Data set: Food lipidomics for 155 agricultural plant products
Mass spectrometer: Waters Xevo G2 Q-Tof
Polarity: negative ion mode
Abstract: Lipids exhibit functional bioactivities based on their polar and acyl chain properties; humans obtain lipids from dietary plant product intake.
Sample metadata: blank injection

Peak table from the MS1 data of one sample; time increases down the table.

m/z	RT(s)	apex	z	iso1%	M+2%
187.861	288	2.6e2	-	-	-
255.822	289	4.0e2	-	-	-
257.816	289	3.1e2	-	-	-
144.875	289	2.9e2	-	-	-
142.042	289	1.7e2	-	-	-
318.715	289	2.7e2	-	-	-
191.856	289	2.5e2	-	-	-
158.975	289	1.4e2	-	-	-
695.445	289	3.1e2	-	-	-
162.836	290	3.8e2	-	-	-
131.036	290	2.2e2	-	-	-
672.469	290	2.1e2	-	-	-
138.015	290	1.7e2	-	-	-
106.040	291	3.9e2	-	-	-
130.040	291	1.4e2	-	-	-
119.943	291	1.4e2	-	-	-
142.882	291	3.2e2	-	-	-
121.042	291	2.3e2	-	-	-
136.051	291	2.0e2	-	-	-
160.841	291	3.2e2	-	-	-
299.195	291	3.0e2	-	-	-
137.008	291	2.1e2	-	-	-
187.859	291	1.3e2	-	-	-
134.031	292	2.7e2	-	-	-
261.895	292	2.1e2	-	-	-
107.027	292	2.2e2	-	-	-
142.877	292	2.4e2	-	-	-
697.481	292	1.8e2	-	-	-
188.855	292	1.3e2	-	-	-
148.051	292	1.9e2	-	-	-
734.458	292	1.8e2	-	-	-
218.877	292	1.4e2	-	-	-
216.907	293	1.9e2	-	-	-
141.868	293	1.5e2	-	-	-
121.041	293	2.9e2	-	-	-
146.966	293	3.2e2	-	-	-
430.626	293	1.6e2	-	-	-
120.056	293	1.4e2	-	-	-
199.806	294	4.3e2	-	-	-
257.819	294	3.4e2	-	-	-
693.443	294	2.0e2	-	-	-
695.468	294	2.5e2	-	-	-
324.713	294	2.2e2	-	-	-
122.037	294	1.4e2	-	-	-
144.884	295	2.6e2	-	-	-
299.866	295	1.9e2	-	-	-
137.034	295	2.2e2	-	-	-
123.058	295	2.1e2	-	-	-
318.712	295	3.0e2	-	-	-
299.202	295	2.5e2	-	-	-
134.035	295	2.0e2	-	-	-
670.446	295	1.5e2	-	-	-
320.714	296	4.2e2	-	-	-
243.899	296	3.7e2	-	-	-
671.463	296	3.6e2	-	-	-
106.042	296	2.0e2	-	-	-
320.720	296	2.9e2	-	-	-
315.832	296	1.9e2	-	-	-
146.875	296	2.1e2	-	-	-
696.472	297	1.7e2	-	-	-
130.042	297	1.8e2	-	-	-
146.968	297	2.3e2	-	-	-
124.048	297	1.5e2	-	-	-
122.037	298	2.0e2	-	-	-
121.037	298	1.7e2	-	-	-
191.856	298	1.6e2	-	-	-
218.880	298	1.5e2	-	-	-
123.055	298	3.2e2	-	-	-
318.723	298	1.9e2	-	-	-
220.846	298	1.8e2	-	-	-
146.878	298	1.6e2	-	-	-
673.475	298	1.4e2	-	-	-
672.457	298	3.7e2	-	-	-
216.905	298	1.7e2	-	-	-
146.963	299	3.8e2	-	-	-
160.843	299	2.6e2	-	-	-
107.025	299	2.0e2	-	-	-
297.872	299	1.4e2	-	-	-
324.713	300	2.7e2	-	-	-
127.051	300	2.3e2	-	-	-
670.454	300	1.9e2	-	-	-
318.716	300	3.6e2	-	-	-
243.902	300	3.5e2	-	-	-
299.861	300	2.1e2	-	-	-
320.712	301	4.4e2	-	-	-
322.709	301	3.4e2	-	-	-
162.835	301	1.5e2	-	-	-
189.856	301	2.3e2	-	-	-
288.754	301	1.4e2	-	-	-
142.882	301	3.7e2	-	-	-
136.049	301	1.6e2	-	-	-
187.942	301	2.4e2	-	-	-
669.449	302	4.5e2	-	-	-
695.463	302	3.6e2	-	-	-
485.290	302	1.5e2	-	-	-
130.040	302	3.4e2	-	-	-
299.199	302	2.2e2	-	-	-
255.822	303	3.4e2	-	-	-
160.838	303	3.0e2	-	-	-
257.820	303	2.8e2	-	-	-
189.862	303	1.5e2	-	-	-
320.717	303	3.2e2	-	-	-
150.066	303	4.3e2	-	-	-
146.964	303	3.8e2	-	-	-
106.038	303	2.9e2	-	-	-
107.025	303	1.8e2	-	-	-
673.472	304	1.7e2	-	-	-
672.459	304	1.6e2	-	-	-
324.708	304	2.0e2	-	-	-
146.970	304	1.9e2	-	-	-
255.819	304	3.5e2	-	-	-
123.058	305	2.5e2	-	-	-
182.836	305	1.9e2	-	-	-
669.452	306	4.1e2	-	-	-
697.463	306	3.1e2	-	-	-
121.040	306	2.8e2	-	-	-
261.891	306	2.2e2	-	-	-
142.039	306	2.2e2	-	-	-
243.899	306	3.1e2	-	-	-
112.997	306	1.7e2	-	-	-
124.049	306	2.0e2	-	-	-
106.036	306	1.6e2	-	-	-
160.839	306	2.7e2	-	-	-
181.939	306	2.7e2	-	-	-
214.877	306	1.6e2	-	-	-
216.911	306	1.6e2	-	-	-
693.443	307	1.9e2	-	-	-
116.024	307	1.9e2	-	-	-
100.935	307	1.4e2	-	-	-
318.715	307	1.4e2	-	-	-
261.895	307	2.8e2	-	-	-
122.038	307	1.5e2	-	-	-
137.008	308	2.8e2	-	-	-
695.461	308	3.2e2	-	-	-
601.529	308	3.1e2	-	-	-
142.881	308	3.0e2	-	-	-
671.459	309	2.5e2	-	-	-
299.870	309	1.6e2	-	-	-
602.527	309	2.3e2	-	-	-
149.036	309	1.6e2	-	-	-
124.053	309	1.5e2	-	-	-
320.715	309	3.2e2	-	-	-
106.043	309	2.5e2	-	-	-
182.834	309	2.1e2	-	-	-
670.446	310	2.9e2	-	-	-
245.893	310	2.1e2	-	-	-
133.041	310	2.3e2	-	-	-
100.932	310	2.3e2	-	-	-
130.039	310	1.8e2	-	-	-
180.862	310	1.7e2	-	-	-
671.471	310	3.9e2	-	-	-
216.907	310	1.6e2	-	-	-
164.841	310	4.0e2	-	-	-
322.717	310	2.4e2	-	-	-
137.006	310	1.4e2	-	-	-
136.050	310	1.4e2	-	-	-
673.467	311	3.4e2	-	-	-
160.840	311	2.3e2	-	-	-
628.538	311	2.9e2	-	-	-
693.447	311	2.1e2	-	-	-
669.444	311	3.4e2	-	-	-
611.566	311	2.7e2	-	-	-
297.862	312	2.0e2	-	-	-
123.055	312	2.3e2	-	-	-
259.819	312	1.8e2	-	-	-
110.033	312	2.4e2	-	-	-
136.052	313	2.3e2	-	-	-
187.860	313	2.3e2	-	-	-
160.838	313	2.2e2	-	-	-
146.965	313	4.1e2	-	-	-
107.023	313	2.6e2	-	-	-
299.200	313	4.1e2	-	-	-
199.804	314	3.3e2	-	-	-
189.861	314	2.8e2	-	-	-
162.837	314	2.5e2	-	-	-
144.880	314	4.2e2	-	-	-
492.100	314	2.5e2	-	-	-
106.039	314	2.0e2	-	-	-
693.429	315	1.7e2	-	-	-
158.977	315	2.5e2	-	-	-
123.057	315	1.7e2	-	-	-
124.051	315	1.9e2	-	-	-
695.461	316	3.8e2	-	-	-
243.896	316	2.2e2	-	-	-
100.934	316	2.2e2	-	-	-
121.039	316	4.5e2	-	-	-
670.444	316	2.6e2	-	-	-
148.045	316	1.3e2	-	-	-
428.629	316	1.4e2	-	-	-
756.443	316	1.3e2	-	-	-
255.820	317	3.9e2	-	-	-
181.935	317	3.6e2	-	-	-
160.843	317	2.5e2	-	-	-
187.945	317	2.6e2	-	-	-
158.969	317	1.8e2	-	-	-
142.882	318	3.7e2	-	-	-
245.896	318	2.8e2	-	-	-
144.884	318	2.4e2	-	-	-
188.853	318	1.9e2	-	-	-
322.709	318	4.0e2	-	-	-
320.715	318	3.7e2	-	-	-
669.441	318	3.3e2	-	-	-
135.016	318	1.4e2	-	-	-
695.467	319	2.9e2	-	-	-
160.846	319	2.2e2	-	-	-
107.028	319	1.7e2	-	-	-
130.038	319	1.3e2	-	-	-
144.879	319	4.2e2	-	-	-
671.474	320	2.8e2	-	-	-
318.722	320	2.2e2	-	-	-
182.834	320	1.8e2	-	-	-
129.023	320	1.5e2	-	-	-
243.899	320	4.2e2	-	-	-
221.840	320	4.0e2	-	-	-
134.038	320	3.0e2	-	-	-
106.041	320	3.1e2	-	-	-
164.835	320	1.4e2	-	-	-
263.889	320	1.8e2	-	-	-
110.033	321	1.9e2	-	-	-
130.993	321	1.8e2	-	-	-
137.007	321	2.9e2	-	-	-
137.035	321	1.5e2	-	-	-
671.461	321	4.1e2	-	-	-
695.464	321	3.9e2	-	-	-
672.450	321	3.8e2	-	-	-
693.447	322	2.8e2	-	-	-
142.881	322	3.6e2	-	-	-
216.874	322	3.0e2	-	-	-
160.843	322	2.3e2	-	-	-
142.040	322	1.6e2	-	-	-
136.051	323	1.7e2	-	-	-
123.058	323	1.6e2	-	-	-
137.012	323	1.7e2	-	-	-
157.049	323	1.7e2	-	-	-
694.449	323	1.4e2	-	-	-
734.448	323	1.4e2	-	-	-
168.990	323	1.4e2	-	-	-
146.967	323	3.0e2	-	-	-
158.974	324	1.4e2	-	-	-
693.449	324	2.9e2	-	-	-
100.931	324	2.4e2	-	-	-
144.885	325	1.9e2	-	-	-
245.893	325	1.7e2	-	-	-
671.469	325	4.3e2	-	-	-
136.052	325	2.1e2	-	-	-
324.713	325	1.8e2	-	-	-
669.444	325	3.5e2	-	-	-
696.457	325	1.5e2	-	-	-
320.715	326	4.2e2	-	-	-
144.880	326	3.1e2	-	-	-
187.858	326	1.8e2	-	-	-
110.042	326	1.6e2	-	-	-
261.889	326	2.4e2	-	-	-
255.821	327	4.3e2	-	-	-
136.046	327	4.1e2	-	-	-
697.470	327	1.8e2	-	-	-
124.053	327	1.6e2	-	-	-
322.710	327	3.8e2	-	-	-
121.039	327	3.8e2	-	-	-
691.432	327	1.8e2	-	-	-
257.815	327	3.9e2	-	-	-
137.005	327	2.0e2	-	-	-
146.965	327	3.0e2	-	-	-
430.630	328	2.1e2	-	-	-
158.977	328	1.4e2	-	-	-
100.930	328	2.0e2	-	-	-
189.858	328	1.8e2	-	-	-
169.873	328	1.6e2	-	-	-
732.442	328	1.5e2	-	-	-
134.036	329	3.5e2	-	-	-
148.052	329	2.9e2	-	-	-
130.040	329	1.7e2	-	-	-
181.936	329	1.4e2	-	-	-
670.441	329	2.3e2	-	-	-
199.802	329	4.4e2	-	-	-
299.202	329	3.5e2	-	-	-
107.023	329	2.8e2	-	-	-
123.054	329	2.2e2	-	-	-
672.463	329	1.7e2	-	-	-
789.410	329	1.4e2	-	-	-
695.450	330	2.3e2	-	-	-
107.027	330	1.3e2	-	-	-
671.466	330	3.6e2	-	-	-
125.037	330	1.4e2	-	-	-
137.010	331	2.2e2	-	-	-
245.899	331	1.4e2	-	-	-
139.005	331	1.6e2	-	-	-
669.441	332	3.1e2	-	-	-
106.042	332	2.4e2	-	-	-
669.454	332	3.3e2	-	-	-
134.033	332	2.3e2	-	-	-
691.432	332	2.1e2	-	-	-
160.840	332	2.4e2	-	-	-
137.003	332	2.4e2	-	-	-
158.976	332	1.5e2	-	-	-
430.630	333	2.6e2	-	-	-
673.470	333	1.9e2	-	-	-
122.034	333	1.7e2	-	-	-
324.707	333	2.7e2	-	-	-
670.454	333	2.4e2	-	-	-
148.048	334	1.7e2	-	-	-
187.861	334	2.1e2	-	-	-
124.053	334	2.1e2	-	-	-
106.038	334	1.6e2	-	-	-
142.882	334	4.1e2	-	-	-
324.701	334	3.8e2	-	-	-
146.966	334	3.5e2	-	-	-
157.059	334	2.0e2	-	-	-
169.876	334	1.8e2	-	-	-
693.440	334	1.7e2	-	-	-
107.027	335	2.2e2	-	-	-
216.909	335	1.6e2	-	-	-
318.714	335	2.9e2	-	-	-
245.895	335	1.7e2	-	-	-
696.472	335	2.1e2	-	-	-
148.051	335	2.0e2	-	-	-
174.958	335	1.4e2	-	-	-
130.041	336	2.9e2	-	-	-
133.042	336	1.3e2	-	-	-
181.937	336	2.7e2	-	-	-
257.815	337	3.8e2	-	-	-
158.979	337	2.9e2	-	-	-
162.836	337	1.9e2	-	-	-
124.050	337	1.9e2	-	-	-
142.879	337	2.5e2	-	-	-
297.868	337	1.9e2	-	-	-
182.834	337	3.1e2	-	-	-
257.818	338	3.8e2	-	-	-
627.555	338	3.3e2	-	-	-
199.807	338	3.2e2	-	-	-
134.030	338	2.1e2	-	-	-
638.589	338	3.2e2	-	-	-
324.716	338	2.1e2	-	-	-
695.465	338	4.5e2	-	-	-
130.992	338	2.1e2	-	-	-
670.431	339	2.4e2	-	-	-
181.937	339	2.4e2	-	-	-
243.896	340	4.5e2	-	-	-
655.572	340	2.4e2	-	-	-
146.964	340	3.7e2	-	-	-
257.822	340	3.8e2	-	-	-
322.714	341	3.9e2	-	-	-
638.599	341	1.8e2	-	-	-
122.035	341	1.3e2	-	-	-
637.587	341	3.0e2	-	-	-
134.035	341	2.3e2	-	-	-
182.839	341	2.0e2	-	-	-
221.846	341	3.7e2	-	-	-
144.879	341	2.9e2	-	-	-
162.840	341	2.3e2	-	-	-
201.803	341	1.9e2	-	-	-
671.460	342	3.5e2	-	-	-
160.844	342	1.7e2	-	-	-
219.850	342	3.8e2	-	-	-
158.972	342	2.0e2	-	-	-
100.935	342	1.7e2	-	-	-
121.044	342	1.5e2	-	-	-
299.201	342	3.3e2	-	-	-
243.899	342	2.8e2	-	-	-
123.056	342	2.3e2	-	-	-
299.867	342	1.6e2	-	-	-
123.022	342	1.3e2	-	-	-
696.471	343	1.6e2	-	-	-
324.709	343	4.0e2	-	-	-
134.038	343	2.8e2	-	-	-
199.801	343	2.4e2	-	-	-
672.458	343	2.3e2	-	-	-
146.960	344	3.3e2	-	-	-
119.025	344	1.4e2	-	-	-
320.714	344	4.4e2	-	-	-
199.806	344	4.4e2	-	-	-
130.040	344	2.5e2	-	-	-
297.871	344	2.1e2	-	-	-
669.436	344	3.0e2	-	-	-
107.028	344	1.4e2	-	-	-
245.895	345	2.8e2	-	-	-
100.933	345	1.7e2	-	-	-
671.467	345	3.5e2	-	-	-
322.713	345	4.5e2	-	-	-
160.840	346	1.9e2	-	-	-
137.006	346	1.8e2	-	-	-
187.947	346	2.4e2	-	-	-
124.046	346	1.8e2	-	-	-
146.966	346	3.8e2	-	-	-
693.441	346	3.0e2	-	-	-
134.033	346	1.3e2	-	-	-
142.884	347	4.4e2	-	-	-
189.857	347	2.1e2	-	-	-
255.822	347	3.6e2	-	-	-
320.717	347	3.5e2	-	-	-
695.456	347	3.2e2	-	-	-
324.710	347	2.1e2	-	-	-
199.804	348	4.2e2	-	-	-
121.041	348	2.3e2	-	-	-
106.041	348	2.1e2	-	-	-
257.818	348	4.4e2	-	-	-
672.467	348	2.5e2	-	-	-
245.892	348	2.0e2	-	-	-
107.025	349	1.4e2	-	-	-
671.460	349	3.7e2	-	-	-
